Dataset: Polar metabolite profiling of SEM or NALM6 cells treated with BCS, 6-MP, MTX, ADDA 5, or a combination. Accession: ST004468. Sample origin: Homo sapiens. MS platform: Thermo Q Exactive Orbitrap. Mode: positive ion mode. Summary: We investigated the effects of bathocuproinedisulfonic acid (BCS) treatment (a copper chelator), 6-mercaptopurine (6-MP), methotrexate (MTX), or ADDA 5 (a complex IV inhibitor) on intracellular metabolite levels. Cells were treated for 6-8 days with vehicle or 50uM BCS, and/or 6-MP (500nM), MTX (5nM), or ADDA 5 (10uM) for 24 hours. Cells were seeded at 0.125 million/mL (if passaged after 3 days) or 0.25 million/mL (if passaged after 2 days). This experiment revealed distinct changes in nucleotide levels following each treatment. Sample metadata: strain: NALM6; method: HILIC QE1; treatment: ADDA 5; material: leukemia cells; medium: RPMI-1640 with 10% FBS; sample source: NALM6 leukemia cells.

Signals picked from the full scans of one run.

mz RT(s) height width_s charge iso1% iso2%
198.052 156 2.6e5 11 - - -
251.102 156 2.4e5 16 - - -
226.083 156 1.9e5 11 - - -
167.074 156 1.7e5 11 - - -
222.052 158 5.5e5 11 - - -
239.079 158 3.6e5 11 - - -
279.097 158 1.6e5 16 - - -
227.066 159 2.0e5 23 - - -
207.076 159 1.8e5 14 - - -
266.113 159 1.7e5 29 - - -
181.016 159 1.5e5 6 - - -
189.113 159 1.5e5 13 - - -
140.034 159 1.5e5 21 - - -
101.034 159 1.4e5 21 - - -
164.143 159 9.7e4 10 - - -
130.086 161 6.3e5 16 - - -
168.123 161 5.0e5 13 - - -
475.073 161 4.1e5 24 - - -
124.050 161 2.9e5 29 - - -
89.059 161 2.2e5 27 - - -
155.045 161 9.4e4 11 - - -
132.102 161 8.2e4 19 - - -
72.068 162 5.3e5 10 - - -
410.373 162 1.9e5 39 - - -
206.138 162 1.2e5 11 - - -
218.081 162 1.1e5 13 - - -
439.224 162 1.0e5 19 - - -
300.144 162 9.4e4 11 - - -
199.144 162 9.3e4 18 - - -
312.114 164 6.5e5 72 1 19 -
225.086 164 2.8e5 19 - - -
103.086 164 2.1e5 18 - - -
307.038 164 1.7e5 24 - - -
376.986 164 1.6e5 13 - - -
199.107 164 1.4e5 19 - - -
352.059 164 1.3e5 19 - - -
296.098 164 1.2e5 10 - - -
119.081 164 1.1e5 10 - - -
521.006 164 1.1e5 18 - - -
200.183 164 1.1e5 24 - - -
208.154 166 3.9e5 13 - - -
283.092 166 2.3e5 14 - - -
355.980 166 1.9e5 16 - - -
124.063 166 1.9e5 19 - - -
153.065 166 1.9e5 75 - - -
115.050 166 1.8e5 61 - - -
248.077 166 1.5e5 14 - - -
178.097 166 1.4e5 18 - - -
147.055 166 1.3e5 47 - - -
154.097 166 9.8e4 10 - - -
504.887 166 9.1e4 10 - - -
537.190 167 3.0e5 82 - - -
155.092 167 3.0e5 27 - - -
190.049 167 2.1e5 245 - - -
170.044 167 1.5e5 27 - - -
495.025 167 1.5e5 30 - - -
184.060 167 1.3e5 11 - - -
290.268 167 1.3e5 18 - - -
228.086 167 1.3e5 24 - - -
226.071 167 1.1e5 11 - - -
354.151 167 9.7e4 22 - - -
237.196 167 8.9e4 8 - - -
90.091 167 7.9e4 10 - - -
111.055 169 5.9e5 19 - - -
134.081 169 2.7e5 14 - - -
203.175 169 2.2e5 21 - - -
160.096 169 1.5e5 47 - - -
256.092 169 1.4e5 14 - - -
368.167 169 1.2e5 11 - - -
286.248 169 1.2e5 22 - - -
246.169 169 1.2e5 14 - - -
198.076 170 2.3e5 22 - - -
174.112 170 1.1e5 14 - - -
355.063 172 4.5e5 13 - - -
472.915 172 3.1e5 18 - - -
438.220 172 3.1e5 47 - - -
435.218 172 2.9e5 47 - - -
180.065 172 2.7e5 13 - - -
280.100 172 1.9e5 63 - - -
286.097 172 1.7e5 42 - - -
448.232 172 1.7e5 63 - - -
254.084 172 1.4e5 99 - - -
230.247 172 1.3e5 14 - - -
156.102 172 1.3e5 19 - - -
385.991 172 1.2e5 6 - - -
263.095 172 1.2e5 6 - - -
204.123 172 1.1e5 11 - - -
243.097 174 6.1e5 16 - - -
721.506 174 5.5e5 43 1 49 -
910.848 174 5.0e5 13 1 48 36
518.256 174 4.8e5 42 1 36 -
325.102 174 3.0e5 13 - - -
894.850 174 2.8e5 11 - - -
900.858 174 2.4e5 13 - - -
128.070 174 2.3e5 71 - - -
419.112 174 2.2e5 88 - - -
386.162 174 2.1e5 48 - - -
484.253 174 2.0e5 56 - - -
370.167 174 1.9e5 43 - - -
282.115 174 1.6e5 42 - - -
